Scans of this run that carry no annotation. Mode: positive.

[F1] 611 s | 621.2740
1. 81.070/5
2. 100.121/13
3. 184.078/5
4. 200.206/8
5. 281.185/5
6. 308.172/8
7. 309.131/100
8. 309.166/5
9. 310.137/9
10. 318.129/10
11. 337.234/9
12. 396.283/18
13. 415.313/5
14. 424.278/8
15. 448.972/7
16. 450.544/12
17. 453.280/9
18. 466.098/6
19. 479.250/5
20. 537.030/6
21. 602.704/8
22. 604.396/8

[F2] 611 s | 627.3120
1. 131.108/14
2. 161.117/10
3. 201.137/12
4. 210.123/8
5. 211.115/19
6. 213.090/21
7. 233.090/8
8. 258.046/9
9. 285.162/10
10. 302.224/12
11. 311.207/8
12. 312.176/12
13. 313.179/8
14. 345.006/10
15. 371.166/16
16. 375.269/19
17. 400.212/8
18. 400.290/10
19. 472.258/14
20. 590.248/10
21. 609.322/12
22. 627.309/100

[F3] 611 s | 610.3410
1. 210.787/44
2. 211.119/68
3. 224.116/30
4. 231.147/35
5. 245.160/47
6. 259.137/66
7. 261.110/39
8. 313.175/37
9. 405.201/45
10. 438.222/38
11. 438.251/31
12. 438.416/30
13. 447.220/46
14. 451.251/36
15. 455.231/40
16. 465.230/58
17. 467.203/100
18. 485.220/54
19. 501.273/42
20. 511.284/31
21. 588.421/61
22. 593.347/44

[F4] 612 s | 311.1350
1. 183.083/5
2. 197.088/6
3. 197.099/18
4. 198.105/6
5. 209.102/4
6. 223.114/5
7. 225.087/100
8. 225.097/57
9. 226.097/34
10. 227.105/8
11. 235.122/8
12. 247.149/5
13. 253.109/4
14. 283.170/5
15. 294.148/6

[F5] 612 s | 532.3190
1. 107.966/21
2. 117.055/30
3. 155.007/28
4. 201.112/22
5. 211.116/25
6. 222.190/20
7. 225.096/100
8. 226.104/39
9. 253.110/28
10. 254.806/20
11. 295.167/26
12. 311.173/26
13. 318.164/25
14. 333.145/30
15. 361.228/23
16. 371.197/46
17. 374.142/21
18. 406.797/27
19. 419.732/20
20. 488.251/20
21. 489.334/21
22. 503.816/35

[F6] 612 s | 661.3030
1. 90.066/76
2. 117.096/42
3. 133.083/52
4. 211.117/100
5. 273.216/40
6. 278.191/38
7. 283.221/98
8. 295.176/37
9. 297.186/45
10. 335.205/56
11. 368.179/78
12. 379.181/38
13. 380.258/56
14. 472.397/53
15. 491.302/41
16. 576.952/49
17. 578.960/41
18. 579.244/41
19. 643.328/50
20. 644.309/57
21. 644.400/64
22. 649.012/49

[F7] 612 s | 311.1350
1. 149.136/4
2. 197.090/4
3. 197.102/4
4. 225.092/100
5. 226.098/17

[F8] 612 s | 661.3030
1. 89.060/10
2. 125.065/5
3. 131.071/6
4. 133.088/6
5. 145.104/4
6. 147.081/8
7. 193.096/6
8. 211.107/4
9. 281.162/4
10. 284.166/4
11. 297.177/7
12. 313.176/7
13. 349.138/9
14. 355.147/5
15. 380.249/6
16. 380.261/14
17. 428.247/5
18. 446.287/5
19. 499.177/5
20. 521.139/7
21. 610.332/5
22. 661.310/100

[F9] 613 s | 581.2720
1. 209.099/7
2. 211.116/14
3. 212.117/7
4. 227.108/100
5. 227.122/22
6. 228.105/10
7. 228.120/9
8. 235.110/8
9. 237.127/25
10. 249.175/8
11. 251.104/9
12. 253.124/97
13. 254.124/23
14. 269.118/20
15. 269.154/7
16. 270.218/8
17. 311.167/10
18. 313.177/29
19. 313.195/17
20. 379.174/10
21. 447.262/9
22. 581.268/19

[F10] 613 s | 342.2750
1. 105.073/21
2. 145.100/36
3. 161.142/23
4. 167.089/30
5. 169.068/22
6. 171.123/30
7. 175.052/21
8. 176.151/24
9. 185.096/35
10. 187.112/49
11. 209.102/34
12. 211.115/25
13. 212.123/100
14. 222.113/30
15. 222.165/21
16. 226.135/33
17. 237.115/25
18. 269.118/32
19. 301.234/23
20. 302.247/100
21. 310.145/28
22. 311.187/34

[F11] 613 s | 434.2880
1. 80.956/49
2. 110.062/67
3. 117.074/51
4. 135.122/88
5. 191.128/48
6. 233.168/59
7. 235.114/38
8. 235.126/70
9. 243.156/38
10. 261.125/49
11. 278.112/70
12. 291.170/34
13. 297.190/40
14. 351.166/51
15. 353.194/79
16. 368.903/59
17. 372.289/36
18. 376.285/100
19. 393.111/37
20. 393.212/49
21. 416.222/45
22. 417.222/58

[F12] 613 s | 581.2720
1. 149.071/7
2. 207.078/7
3. 211.104/7
4. 211.127/21
5. 227.107/100
6. 228.116/12
7. 235.127/7
8. 237.126/22
9. 251.101/12
10. 252.116/8
11. 253.118/50
12. 253.131/71
13. 254.130/26
14. 264.111/8
15. 269.120/9
16. 269.154/9
17. 270.126/7
18. 281.184/10
19. 295.168/9
20. 313.181/50
21. 383.324/8
22. 563.292/17

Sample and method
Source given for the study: cover crops
Preparation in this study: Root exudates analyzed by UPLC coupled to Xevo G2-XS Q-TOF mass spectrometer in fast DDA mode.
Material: root exudate
Project: CoverCrop RootExudates LCMS/MS DDA
Repository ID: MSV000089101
